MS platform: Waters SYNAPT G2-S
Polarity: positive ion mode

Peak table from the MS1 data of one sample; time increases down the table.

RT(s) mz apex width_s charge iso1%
481 144.065 2.3e3 6 - -
481 155.082 1.8e3 19 - -
481 178.050 1.7e3 6 - -
481 226.069 1.5e3 6 - -
481 486.196 1.4e3 5 - -
481 440.213 1.3e3 26 - -
481 234.097 1.1e3 19 - -
481 127.087 7.4e2 20 - -
481 202.071 5.7e2 5 - -
481 100.076 5.1e2 16 - -
482 290.087 2.2e3 15 1 16
482 344.134 2.1e3 8 1 24
482 168.102 2.0e3 8 - -
482 212.103 2.0e3 7 - -
482 151.075 1.6e3 19 - -
482 425.238 1.5e3 4 - -
482 273.076 1.5e3 14 1 24
482 256.094 1.4e3 15 - -
482 194.045 9.3e2 19 - -
482 124.039 8.6e2 14 - -
482 348.089 8.0e2 8 - -
482 140.070 6.0e2 23 - -
482 308.098 5.9e2 14 - -
482 154.050 5.4e2 18 - -
483 568.271 2.1e3 18 - -
483 431.250 1.3e3 4 - -
483 511.250 1.3e3 23 1 42
483 265.085 1.2e3 6 - -
483 598.283 9.1e2 15 - -
483 365.142 7.3e2 14 - -
483 211.107 6.6e2 13 - -
483 541.260 6.5e2 17 - -
483 255.083 6.4e2 8 - -
483 368.140 6.0e2 6 - -
483 365.063 5.9e2 4 - -
483 121.028 5.2e2 12 - -
484 176.092 2.8e3 7 - -
484 144.102 1.6e3 10 - -
484 277.103 1.4e3 19 - -
484 360.069 1.1e3 17 - -
484 364.064 9.7e2 10 - -
484 449.108 8.6e2 12 - -
484 318.169 5.6e2 8 - -
486 231.069 2.3e3 7 - -
486 248.095 1.6e3 6 - -
486 796.410 1.5e3 5 1 41
486 300.154 1.5e3 8 - -
486 312.155 1.2e3 20 - -
486 207.065 1.1e3 6 - -
486 226.119 1.0e3 5 - -
486 197.139 8.6e2 6 - -
486 333.069 6.7e2 18 - -
486 107.049 6.2e2 6 - -
486 272.125 6.1e2 28 - -
487 290.135 1.3e3 7 - -
487 270.100 1.1e3 11 - -
487 793.439 1.0e3 4 - -
487 798.461 7.8e2 6 - -
487 192.032 7.6e2 7 - -
487 312.106 6.8e2 9 - -
487 232.130 6.3e2 15 - -
487 288.082 6.1e2 10 - -
487 318.157 5.7e2 8 - -
487 260.095 5.2e2 14 - -
487 472.107 5.1e2 7 - -
488 116.071 1.9e3 37 - -
488 274.059 1.2e3 15 - -
488 190.108 1.1e3 7 - -
488 126.022 1.1e3 17 - -
488 238.038 9.4e2 7 - -
488 786.365 7.7e2 6 - -
488 234.133 7.0e2 8 - -
488 214.072 5.5e2 24 - -
489 255.084 1.1e3 15 - -
489 579.328 1.1e3 5 2 43
489 289.145 5.7e2 6 - -
489 102.055 5.5e2 27 - -
490 196.061 3.0e3 22 - -
490 213.076 2.2e3 7 - -
490 210.038 8.6e2 6 - -
490 170.045 7.8e2 7 - -
490 231.085 7.6e2 4 - -
490 129.054 7.1e2 5 - -
490 166.049 7.0e2 14 - -
490 111.044 6.4e2 9 - -
490 378.115 5.8e2 20 - -
490 354.129 5.6e2 8 - -
490 297.094 5.2e2 12 - -
491 302.135 1.7e3 20 - -
491 227.103 1.5e3 19 - -
491 408.179 1.1e3 10 1 36
491 204.134 8.8e2 11 - -
491 467.251 5.6e2 5 - -
491 155.070 5.2e2 25 - -
491 365.062 5.1e2 4 - -
492 162.113 1.9e3 10 - -
492 171.077 1.6e3 14 - -
492 195.044 1.5e3 6 - -
492 299.110 1.0e3 21 - -
492 148.061 9.6e2 13 - -
492 261.145 9.3e2 11 - -
492 336.105 7.1e2 14 - -
492 320.144 6.8e2 27 - -
492 318.166 6.4e2 8 - -
492 242.115 6.3e2 7 - -
492 141.102 6.1e2 16 - -
492 176.074 5.8e2 6 - -
492 132.077 5.8e2 8 - -
492 309.145 5.2e2 13 - -
493 126.055 2.6e3 76 - -
493 360.128 1.8e3 5 - -
493 542.256 1.1e3 9 - -
493 247.129 1.0e3 7 - -
493 323.127 9.1e2 7 - -
493 275.161 6.9e2 7 - -
493 385.148 6.1e2 21 - -
493 441.244 5.9e2 4 - -
493 340.187 5.7e2 5 - -
493 194.118 5.6e2 12 - -
494 317.171 2.3e3 5 - -
494 347.156 1.3e3 6 - -
494 244.166 7.5e2 17 - -
494 272.172 6.6e2 16 - -
494 298.123 6.2e2 13 - -
494 204.032 5.6e2 16 - -
494 653.134 5.4e2 7 - -
495 319.161 2.9e3 5 - -
495 271.060 2.1e3 12 1 21
495 311.124 1.6e3 5 - -
495 310.175 1.1e3 28 - -
495 227.101 9.2e2 17 - -
495 280.139 8.6e2 16 - -
495 211.144 8.2e2 14 - -
495 195.077 7.8e2 11 - -
495 292.102 6.6e2 7 - -
495 268.300 6.3e2 58 - -
495 199.072 6.1e2 4 - -
495 340.009 5.8e2 6 - -
496 302.054 2.9e3 5 - -
496 447.091 2.4e3 5 1 27
496 351.176 1.9e3 21 - -
496 213.087 1.8e3 17 - -
496 760.219 1.6e3 27 - -
496 352.182 1.1e3 6 - -
496 401.120 9.7e2 24 - -
496 339.156 8.6e2 7 - -
496 315.084 8.0e2 31 - -
496 295.103 7.7e2 6 - -
496 324.128 6.8e2 7 - -
496 198.038 6.5e2 5 - -
496 452.205 6.4e2 8 - -
496 276.107 6.4e2 5 - -
496 613.055 5.4e2 4 - -
496 343.172 5.3e2 12 - -
497 410.166 2.5e3 15 1 21
497 258.097 1.6e3 6 - -
497 514.534 1.5e3 84 - -
497 458.471 1.4e3 87 - -
497 656.329 1.0e3 5 - -
497 325.138 7.2e2 8 - -
497 402.234 7.1e2 5 - -
497 310.139 7.0e2 12 - -
497 180.102 6.2e2 17 - -
497 411.223 6.1e2 4 - -
497 342.202 5.8e2 8 - -
497 241.119 5.1e2 17 - -
498 217.070 2.3e3 6 - -
498 333.166 1.4e3 13 - -
498 786.362 1.2e3 5 - -
498 387.222 9.3e2 5 - -
498 197.081 8.9e2 5 - -
498 487.157 5.9e2 38 - -
498 111.055 5.8e2 6 - -
498 103.039 5.6e2 19 - -
498 275.135 5.3e2 13 - -
499 199.060 2.8e3 6 - -
499 210.087 2.7e3 7 1 9
499 110.071 1.9e3 10 - -
499 179.071 1.9e3 4 - -
499 156.077 1.6e3 8 - -
499 115.039 1.2e3 6 - -
499 281.112 8.7e2 8 - -
499 761.217 8.2e2 60 - -
499 203.055 7.6e2 8 - -
499 328.187 7.4e2 5 - -
499 164.082 7.3e2 7 - -
499 180.076 7.3e2 7 - -
499 129.066 7.2e2 16 - -
499 639.116 6.6e2 5 - -
500 270.064 2.9e3 9 1 18
500 377.166 1.1e3 6 - -
500 181.110 9.2e2 7 - -
500 432.117 8.7e2 8 - -
500 771.363 8.6e2 7 - -
500 793.443 7.0e2 6 - -
500 488.083 5.4e2 8 - -
502 163.060 1.5e3 17 - -
503 311.124 2.0e3 6 - -
503 439.142 1.8e3 7 - -
503 304.150 1.5e3 9 1 20
